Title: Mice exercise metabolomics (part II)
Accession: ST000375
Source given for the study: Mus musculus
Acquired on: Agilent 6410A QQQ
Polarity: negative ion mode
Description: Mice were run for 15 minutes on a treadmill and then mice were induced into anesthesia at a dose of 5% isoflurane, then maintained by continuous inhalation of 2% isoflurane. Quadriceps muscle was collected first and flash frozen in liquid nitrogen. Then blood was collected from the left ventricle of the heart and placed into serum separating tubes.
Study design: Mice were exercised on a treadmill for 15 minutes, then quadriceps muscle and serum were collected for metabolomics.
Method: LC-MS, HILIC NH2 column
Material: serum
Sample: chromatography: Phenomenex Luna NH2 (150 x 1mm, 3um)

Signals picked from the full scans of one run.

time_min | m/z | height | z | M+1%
12.38 | 195.813 | 5.6e3 | - | -
12.56 | 283.266 | 3.0e3 | - | -
12.70 | 199.807 | 3.4e3 | - | -
12.88 | 197.810 | 6.3e3 | - | -
12.88 | 339.037 | 2.4e3 | 1 | 19
12.96 | 250.983 | 2.3e3 | - | -
13.10 | 255.235 | 5.8e3 | - | -
13.16 | 210.934 | 9.6e3 | - | -
13.23 | 325.021 | 4.0e3 | - | -
13.26 | 162.841 | 3.4e3 | - | -
13.35 | 209.940 | 2.3e3 | - | -
13.40 | 209.936 | 2.5e3 | - | -
13.56 | 576.031 | 3.3e3 | 1 | 26
13.56 | 174.957 | 2.6e3 | - | -
13.58 | 540.054 | 2.4e4 | 1 | 21
13.60 | 662.102 | 9.6e3 | 1 | 24
13.65 | 234.925 | 4.2e3 | - | -
13.70 | 162.841 | 3.0e3 | - | -
13.71 | 233.927 | 3.4e3 | - | -
13.73 | 208.936 | 2.0e4 | - | -
13.75 | 286.914 | 1.4e4 | - | -
13.75 | 312.909 | 2.6e3 | - | -
13.78 | 195.816 | 4.4e3 | - | -
13.81 | 288.911 | 7.1e3 | - | -
13.83 | 209.939 | 2.4e3 | - | -
13.85 | 208.939 | 2.0e4 | - | -
13.88 | 292.894 | 2.9e3 | - | -
13.90 | 247.045 | 8.2e3 | - | -
13.93 | 233.929 | 3.4e3 | - | -
13.96 | 207.075 | 5.5e3 | - | -
14.00 | 197.811 | 5.8e3 | - | -
14.08 | 258.926 | 2.9e3 | - | -
14.15 | 199.809 | 3.1e3 | - | -
14.23 | 257.822 | 2.5e3 | - | -
14.26 | 312.912 | 2.4e3 | - | -
14.28 | 210.935 | 9.4e3 | - | -
14.30 | 209.937 | 2.6e3 | - | -
14.33 | 160.844 | 3.7e3 | - | -
14.36 | 194.909 | 2.4e3 | - | -
14.41 | 283.267 | 2.5e3 | 1 | 26
14.43 | 287.914 | 3.0e3 | - | -
14.45 | 249.039 | 3.2e3 | - | -
14.45 | 199.807 | 2.9e3 | - | -
14.51 | 312.910 | 2.5e3 | - | -
14.53 | 288.912 | 7.8e3 | - | -
14.56 | 325.025 | 2.5e3 | - | -
14.60 | 209.938 | 2.5e3 | - | -
14.61 | 154.950 | 4.4e3 | - | -
14.63 | 336.901 | 2.6e3 | - | -
14.65 | 487.285 | 3.1e3 | - | -
14.66 | 195.812 | 4.7e3 | - | -
14.66 | 292.894 | 2.9e3 | - | -
14.71 | 249.039 | 3.2e3 | - | -
14.71 | 258.923 | 3.1e3 | - | -
14.75 | 248.976 | 4.4e3 | - | -
14.80 | 154.948 | 4.5e3 | - | -
14.80 | 233.926 | 4.3e3 | - | -
14.83 | 980.017 | 8.2e4 | - | -
14.83 | 286.915 | 1.7e4 | - | -
14.88 | 255.837 | 2.3e3 | - | -
14.88 | 310.916 | 2.3e3 | - | -
14.91 | 232.938 | 2.4e4 | - | -
14.91 | 288.922 | 7.4e3 | - | -
14.91 | 336.911 | 2.6e3 | 1 | 27
14.93 | 286.925 | 1.6e4 | - | -
14.93 | 258.935 | 3.2e3 | - | -
14.93 | 312.921 | 2.7e3 | - | -
14.95 | 247.053 | 7.1e3 | - | -
14.95 | 325.031 | 2.5e3 | - | -
15.00 | 955.973 | 1.9e4 | - | -
15.00 | 957.970 | 6.8e3 | - | -
15.00 | 982.015 | 3.6e3 | - | -
15.01 | 325.023 | 2.9e3 | - | -
15.01 | 249.040 | 2.8e3 | - | -
15.01 | 199.807 | 2.8e3 | - | -
15.03 | 162.844 | 3.4e3 | - | -
15.05 | 134.895 | 2.6e3 | - | -
15.06 | 286.914 | 1.7e4 | - | -
15.06 | 210.934 | 9.6e3 | - | -
15.06 | 197.810 | 5.8e3 | - | -
15.08 | 247.046 | 7.6e3 | - | -
15.08 | 195.813 | 4.6e3 | - | -
15.08 | 233.929 | 4.0e3 | - | -
15.08 | 160.844 | 3.3e3 | - | -
15.10 | 288.912 | 8.2e3 | - | -
15.15 | 172.964 | 1.0e4 | - | -
15.15 | 210.937 | 1.0e4 | - | -
15.16 | 286.918 | 1.7e4 | - | -
15.18 | 208.940 | 2.1e4 | - | -
15.18 | 258.927 | 3.7e3 | - | -
15.18 | 209.940 | 2.8e3 | - | -
15.20 | 199.809 | 2.6e3 | - | -
15.23 | 248.977 | 5.2e3 | - | -
15.23 | 292.896 | 3.0e3 | - | -
15.25 | 255.239 | 5.0e3 | - | -
15.25 | 154.949 | 4.5e3 | - | -
15.26 | 210.934 | 1.0e4 | - | -
15.26 | 325.021 | 2.3e3 | - | -
15.30 | 287.916 | 3.2e3 | - | -
15.31 | 288.912 | 8.1e3 | 1 | 21
15.31 | 248.974 | 5.2e3 | - | -
15.31 | 310.906 | 2.6e3 | - | -
15.33 | 232.929 | 2.5e4 | - | -
15.33 | 209.937 | 2.8e3 | - | -
15.35 | 232.926 | 2.4e4 | - | -
15.35 | 234.927 | 3.9e3 | - | -
15.35 | 160.844 | 3.3e3 | - | -
15.38 | 208.937 | 2.3e4 | - | -
15.41 | 286.915 | 1.7e4 | - | -
15.43 | 207.071 | 5.6e3 | - | -
15.43 | 255.236 | 4.7e3 | - | -
15.43 | 292.893 | 3.3e3 | - | -
15.43 | 312.910 | 3.0e3 | - | -
15.45 | 172.961 | 1.1e4 | - | -
15.46 | 364.892 | 3.7e3 | - | -
15.48 | 207.075 | 5.6e3 | - | -
15.48 | 233.930 | 3.9e3 | - | -
15.55 | 210.935 | 9.3e3 | - | -
15.55 | 162.842 | 2.9e3 | - | -
15.56 | 255.235 | 4.6e3 | 1 | 21
15.58 | 208.938 | 2.1e4 | - | -
15.58 | 286.914 | 1.7e4 | 1 | 16
15.58 | 257.824 | 2.7e3 | - | -
15.60 | 207.072 | 6.0e3 | 1 | 17
15.61 | 233.926 | 3.6e3 | - | -
15.61 | 292.895 | 3.0e3 | - | -
15.66 | 248.976 | 4.3e3 | - | -
15.70 | 154.951 | 5.6e3 | - | -
15.70 | 312.914 | 2.5e3 | - | -
15.71 | 288.915 | 7.9e3 | - | -
15.76 | 160.845 | 2.8e3 | - | -
15.76 | 283.267 | 2.4e3 | - | -
15.78 | 255.237 | 5.2e3 | - | -
15.78 | 194.910 | 4.0e3 | - | -
15.78 | 233.928 | 3.9e3 | - | -
15.85 | 134.903 | 3.4e3 | - | -
15.85 | 287.920 | 2.7e3 | - | -
15.86 | 310.905 | 2.6e3 | - | -
15.90 | 292.900 | 3.1e3 | - | -
15.91 | 210.935 | 8.4e3 | - | -
15.91 | 255.235 | 5.1e3 | - | -
15.91 | 258.924 | 3.6e3 | - | -
15.91 | 209.936 | 2.7e3 | - | -
15.93 | 172.961 | 1.1e4 | - | -
15.93 | 175.047 | 1.0e4 | - | -
15.95 | 288.918 | 7.2e3 | - | -
15.95 | 288.978 | 2.8e3 | - | -
15.95 | 283.273 | 2.4e3 | - | -
15.96 | 188.059 | 8.4e3 | - | -
15.96 | 207.072 | 5.6e3 | 1 | 16
15.96 | 195.814 | 3.6e3 | - | -
15.96 | 194.908 | 3.3e3 | - | -
15.96 | 288.972 | 3.0e3 | - | -
16.00 | 208.943 | 2.0e4 | - | -
16.00 | 336.904 | 3.3e3 | - | -
16.05 | 233.934 | 3.5e3 | - | -
16.15 | 257.829 | 2.8e3 | - | -
16.16 | 137.039 | 6.7e4 | - | -
16.16 | 133.025 | 4.1e4 | 1 | 5
16.16 | 119.029 | 1.7e4 | - | -
16.16 | 175.054 | 1.1e4 | - | -
16.16 | 115.015 | 8.1e3 | - | -
16.16 | 241.013 | 4.3e3 | - | -
16.16 | 197.818 | 4.1e3 | - | -
16.16 | 237.000 | 3.1e3 | - | -
16.16 | 195.821 | 3.0e3 | - | -
16.16 | 318.990 | 3.0e3 | - | -
16.16 | 74.034 | 2.7e3 | - | -
16.16 | 255.833 | 2.7e3 | - | -
16.23 | 207.081 | 5.8e3 | - | -
16.23 | 154.959 | 5.5e3 | - | -
16.23 | 292.904 | 2.4e3 | - | -
16.25 | 286.923 | 1.2e4 | - | -
16.25 | 336.909 | 2.6e3 | 1 | 28
16.25 | 312.915 | 2.5e3 | 1 | 34
16.26 | 232.935 | 2.0e4 | - | -
16.26 | 208.945 | 1.8e4 | - | -
16.28 | 229.022 | 7.9e3 | 1 | 7
16.28 | 210.943 | 7.8e3 | - | -
16.28 | 288.921 | 5.9e3 | - | -
16.30 | 171.016 | 1.3e4 | - | -
16.30 | 138.981 | 6.8e3 | - | -
16.31 | 326.972 | 2.4e3 | - | -
16.35 | 265.050 | 1.8e4 | - | -
16.36 | 289.040 | 1.1e4 | - | -
16.36 | 154.962 | 6.3e3 | - | -
16.40 | 784.153 | 2.6e4 | 1 | 35
16.45 | 194.912 | 4.1e3 | 1 | 19
16.45 | 252.922 | 4.0e3 | - | -
16.45 | 348.914 | 2.5e3 | - | -
16.48 | 255.241 | 4.5e3 | - | -
16.50 | 366.930 | 4.9e3 | 1 | 20
16.51 | 288.951 | 1.5e4 | 1 | 17
16.51 | 154.954 | 5.6e3 | - | -
16.51 | 198.959 | 3.1e3 | - | -
16.53 | 270.944 | 2.7e3 | 1 | 15
16.53 | 119.033 | 2.5e3 | - | -
16.55 | 297.828 | 2.7e3 | - | -
16.61 | 258.927 | 3.6e3 | - | -
16.61 | 292.897 | 3.0e3 | 1 | 22
